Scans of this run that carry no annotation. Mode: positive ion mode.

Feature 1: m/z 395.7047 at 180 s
86.0766 = 463
119.0339 = 164
120.0630 = 778
127.0706 = 206
136.0597 = 1000
137.0618 = 155
155.0665 = 246
205.1179 = 200
217.1221 = 313
218.1276 = 133
229.1462 = 805
233.1193 = 370
234.1589 = 253
245.1167 = 639
261.1124 = 634
285.1150 = 137
286.1655 = 126
302.1411 = 166

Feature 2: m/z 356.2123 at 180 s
84.0248 = 359
85.0212 = 188
86.0775 = 1000
96.0614 = 213
129.0501 = 668
130.0542 = 228
132.0846 = 334
172.0969 = 460
182.0854 = 275
191.1130 = 146
197.1166 = 614
285.0749 = 146
297.1300 = 198
300.0836 = 208
301.1468 = 215
318.1293 = 151
338.1564 = 161
350.1158 = 149

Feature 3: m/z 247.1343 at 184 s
86.0777 = 93
91.0342 = 77
98.0413 = 86
103.0355 = 75
105.0527 = 75
113.0151 = 169
119.0557 = 67
120.0639 = 1000
131.0718 = 58
141.0878 = 84
142.0947 = 54
148.0600 = 87
154.0607 = 70
156.0786 = 134
174.1145 = 531
175.1168 = 89
202.1122 = 79
219.1350 = 143

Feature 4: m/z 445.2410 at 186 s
86.0760 = 113
120.0643 = 75
127.0691 = 107
136.0597 = 1000
137.0639 = 118
155.0662 = 225
217.1229 = 472
229.1442 = 728
230.1499 = 85
235.1343 = 336
245.1213 = 286
246.1229 = 100
263.1304 = 145
286.1678 = 248
287.1723 = 79
383.2238 = 347
384.2260 = 102
399.2006 = 193

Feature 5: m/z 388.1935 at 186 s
84.0257 = 290
171.1355 = 1000
177.0881 = 135
195.1028 = 166
297.1366 = 203
318.1039 = 176
320.1379 = 154
345.6609 = 147
353.1436 = 191
359.6575 = 215
360.1547 = 265
368.6645 = 418
369.1660 = 254
369.6698 = 147
370.1427 = 150
375.6572 = 156
384.6543 = 336
386.1620 = 163

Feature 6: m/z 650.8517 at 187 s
120.0632 = 64
136.0593 = 93
155.0657 = 70
173.1149 = 86
201.1116 = 257
213.0750 = 126
230.1026 = 1000
231.1090 = 128
244.1164 = 94
245.1204 = 91
300.1851 = 228
301.1836 = 88
337.2188 = 145
365.2098 = 219
463.2474 = 61
594.3203 = 131
595.3274 = 53
609.3419 = 99

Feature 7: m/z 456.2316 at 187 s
136.0595 = 1000
137.0634 = 132
214.0353 = 50
217.1212 = 49
227.0923 = 84
229.1500 = 55
235.1357 = 290
236.1405 = 98
241.0583 = 37
247.1361 = 51
263.1315 = 69
292.1182 = 53
295.1428 = 32
325.1622 = 42
325.6626 = 52
383.2301 = 45
385.1560 = 31
439.2007 = 37

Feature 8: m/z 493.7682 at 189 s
86.0772 = 160
116.0539 = 1000
136.0605 = 828
155.0643 = 193
166.0457 = 121
183.1367 = 331
217.1193 = 160
229.1506 = 120
235.1353 = 285
252.1260 = 216
263.1233 = 112
336.6786 = 114
337.2148 = 270
365.0108 = 121
365.2124 = 298
390.1959 = 141
399.1958 = 152
400.1937 = 164

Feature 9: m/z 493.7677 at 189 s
116.0530 = 1000
120.0630 = 422
136.0599 = 540
155.0674 = 376
157.0749 = 123
183.1339 = 217
217.1159 = 193
230.1369 = 157
235.1311 = 528
245.1162 = 328
252.1236 = 357
253.1267 = 133
263.1285 = 232
302.1440 = 145
337.2170 = 574
338.2108 = 142
365.2180 = 222
399.1909 = 198

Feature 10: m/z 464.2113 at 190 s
110.0570 = 106
120.0663 = 172
136.0597 = 217
160.0268 = 89
175.0736 = 108
270.9245 = 92
301.1401 = 76
304.1065 = 76
328.1417 = 81
339.8137 = 76
370.1659 = 77
372.8230 = 80
382.9111 = 77
386.0173 = 97
407.6680 = 1000
408.1708 = 480
408.6745 = 251
464.2179 = 372

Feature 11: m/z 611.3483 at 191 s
86.0771 = 148
120.0653 = 95
169.1200 = 77
197.1150 = 101
217.1220 = 57
245.1035 = 1000
246.1088 = 92
296.1875 = 169
297.1908 = 104
342.1758 = 121
367.2603 = 50
395.2625 = 100
427.2697 = 56
455.2658 = 79
472.2868 = 75
555.3217 = 74
583.3214 = 127
584.3271 = 76

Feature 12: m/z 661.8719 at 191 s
86.0771 = 156
101.0521 = 83
129.0859 = 126
173.0798 = 71
197.1148 = 107
227.0932 = 122
244.1136 = 127
245.1030 = 1000
246.1066 = 213
296.1865 = 131
342.1785 = 169
343.1721 = 76
355.1643 = 67
397.2385 = 144
455.2599 = 94
496.3042 = 198
583.3202 = 270
594.3740 = 88

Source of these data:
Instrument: maXis
Sample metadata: method: polar C18 reverse phase, positive ESI, maXis Q-ToF; strain: Prevotella bivia DNF00188; time: 72 h anaerobic incubation; extract: methanol; run type: medium control; medium: reinforced clostridial medium with bile salts
Title: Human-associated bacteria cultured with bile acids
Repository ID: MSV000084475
